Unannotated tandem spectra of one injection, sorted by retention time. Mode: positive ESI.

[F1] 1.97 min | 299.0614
# M/Z,Int.
57.9411,6.7
88.8877,6.2
91.0573,13.2
203.9124,6.9
268.9961,9.7
283.0307,25.8
285.0285,32.9
299.0608,100.0

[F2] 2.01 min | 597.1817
# M/Z,Int.
220.0034,9.8
303.3343,3.2
343.0762,100.0
353.0608,14.9
371.0709,4.0
569.1860,14.3

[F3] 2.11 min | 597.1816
# M/Z,Int.
62.0906,3.6
68.9510,3.5
220.0009,15.2
303.3177,5.0
303.3530,3.7
316.0738,4.1
343.0764,100.0
353.0598,14.9
569.1829,14.8

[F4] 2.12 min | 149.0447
# M/Z,Int.
58.0760,8.5
73.0471,42.3
75.0266,31.1
91.0578,100.0
93.0369,60.0
93.0702,10.8
115.9703,12.6
121.0283,35.8
131.0498,10.8
132.0526,26.4
149.0448,75.4

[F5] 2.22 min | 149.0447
# M/Z,Int.
65.0392,12.9
73.0474,42.7
75.0266,18.9
79.9490,9.0
85.0670,7.9
91.0579,100.0
93.0373,42.1
115.9700,9.6
121.0285,26.9
126.0822,8.9
138.9869,8.5
149.0445,41.2

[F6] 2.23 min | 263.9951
# M/Z,Int.
92.9461,3.3
164.9271,3.1
221.9615,6.6
222.9692,9.0
225.9174,3.6
240.9790,99.5
258.9895,100.0
259.0208,3.0
263.9956,10.8

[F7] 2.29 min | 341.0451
# M/Z,Int.
60.0886,3.9
73.0473,11.7
91.0578,27.6
101.1212,4.2
189.0546,70.2
206.0811,100.0
207.0650,10.5
220.9630,8.8
230.7551,4.6
263.1262,4.6
268.9194,4.6

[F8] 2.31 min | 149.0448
# M/Z,Int.
65.0391,16.0
73.0472,31.9
75.0268,24.0
91.0577,100.0
93.0374,44.2
115.9700,16.0
121.0284,34.0
149.0449,55.0

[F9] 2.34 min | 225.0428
# M/Z,Int.
66.0357,2.4
107.9048,2.8
111.1249,2.4
180.0218,2.8
225.0422,100.0

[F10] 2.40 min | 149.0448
# M/Z,Int.
73.0472,36.5
75.0266,32.2
91.0577,100.0
93.0374,48.0
102.0323,8.5
115.9701,12.6
121.0284,30.5
133.0146,13.2
149.0445,42.4

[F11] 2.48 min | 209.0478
# M/Z,Int.
109.0647,24.0
185.9271,21.6
203.9383,100.0
209.0460,41.1

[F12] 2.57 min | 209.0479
# M/Z,Int.
119.9591,19.8
135.0232,26.9
185.9268,22.6
203.9387,100.0

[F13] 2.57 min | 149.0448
# M/Z,Int.
65.0392,16.1
73.0472,48.5
75.0267,29.3
91.0580,100.0
93.0371,59.1
93.0699,16.5
115.9698,18.6
121.0285,50.5
121.0384,12.9
149.0449,78.7

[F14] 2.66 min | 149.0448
# M/Z,Int.
73.0472,39.7
75.0265,23.2
88.8660,8.8
91.0577,100.0
93.0372,53.6
107.0853,11.9
113.0225,9.6
121.0286,42.2
149.0446,62.5

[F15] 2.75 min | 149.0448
# M/Z,Int.
73.0473,33.6
75.0266,19.8
91.0577,100.0
93.0368,38.8
93.0705,11.2
115.9696,16.7
121.0283,41.8
121.0385,13.6
149.0456,50.2

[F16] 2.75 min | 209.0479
# M/Z,Int.
135.0225,23.5
185.9279,19.5
203.9380,100.0
209.0453,23.4

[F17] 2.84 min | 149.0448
# M/Z,Int.
65.0394,13.1
73.0472,45.3
75.0267,27.2
91.0577,100.0
93.0372,61.1
115.9708,15.8
121.0283,45.7
149.0443,54.9

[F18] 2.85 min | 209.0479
# M/Z,Int.
90.9369,17.0
106.9439,20.2
135.0230,19.7
164.0262,20.3
203.9386,100.0
209.0454,64.5

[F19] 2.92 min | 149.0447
# M/Z,Int.
53.0373,10.6
65.0391,12.8
73.0472,46.0
75.0265,38.7
91.0577,100.0
93.0367,48.3
111.1148,11.5
115.9699,19.6
121.0281,43.1
121.0387,17.2
121.0640,10.7
136.0005,12.5
149.0451,73.3

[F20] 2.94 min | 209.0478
# M/Z,Int.
58.9581,19.9
113.5622,21.5
158.3988,20.3
203.9390,100.0

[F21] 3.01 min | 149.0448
# M/Z,Int.
73.0471,37.2
75.0266,31.2
91.0576,100.0
93.0368,38.5
104.0959,9.2
115.9703,15.2
121.0286,40.6
146.0302,9.4
149.0446,41.6

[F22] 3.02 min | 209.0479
# M/Z,Int.
69.0484,15.4
84.9399,15.2
135.0226,19.8
203.9385,100.0
209.0461,27.2

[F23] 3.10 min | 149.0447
# M/Z,Int.
56.9328,9.7
57.9618,10.3
73.0473,49.1
75.0266,30.9
91.0579,100.0
93.0370,41.9
115.9698,22.9
121.0284,45.8
149.0449,61.8

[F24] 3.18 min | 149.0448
# M/Z,Int.
70.9400,9.8
73.0474,45.1
75.0265,21.0
91.0578,100.0
93.0373,44.4
111.0446,11.3
115.9701,11.6
121.0284,29.8
149.0449,60.4

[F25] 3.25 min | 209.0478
# M/Z,Int.
103.8898,18.2
173.0387,20.2
203.9380,100.0
209.0470,27.7

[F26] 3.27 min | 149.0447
# M/Z,Int.
73.0472,43.8
75.0265,29.5
91.0576,100.0
93.0373,53.0
115.9696,13.1
121.0283,51.1
121.0385,13.4
149.0450,66.8

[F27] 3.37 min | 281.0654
# M/Z,Int.
73.0472,40.4
91.0577,79.7
143.1731,7.1
161.9635,7.4
193.0499,50.0
211.0595,87.8
225.0417,18.3
245.0433,9.3
263.0528,17.1
265.0183,8.4
266.9987,100.0
279.0740,7.6

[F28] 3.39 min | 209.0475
# M/Z,Int.
50.0661,41.4
50.5430,42.2
58.2693,46.1
77.2674,49.6
98.6262,44.0
203.9383,100.0
209.0482,93.9

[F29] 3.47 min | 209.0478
# M/Z,Int.
112.8750,30.2
135.0601,25.3
203.9376,100.0

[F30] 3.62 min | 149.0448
# M/Z,Int.
65.0391,18.7
73.0473,42.1
75.0264,20.0
91.0579,100.0
93.0371,55.0
95.0590,13.5
101.0168,11.2
121.0283,47.6
121.0374,10.7
149.0449,34.1

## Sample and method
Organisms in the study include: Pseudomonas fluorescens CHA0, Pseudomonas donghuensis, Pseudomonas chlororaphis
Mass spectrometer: Q Exactive HF
Preparation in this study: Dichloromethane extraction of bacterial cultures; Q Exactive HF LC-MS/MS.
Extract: dichloromethane
Study: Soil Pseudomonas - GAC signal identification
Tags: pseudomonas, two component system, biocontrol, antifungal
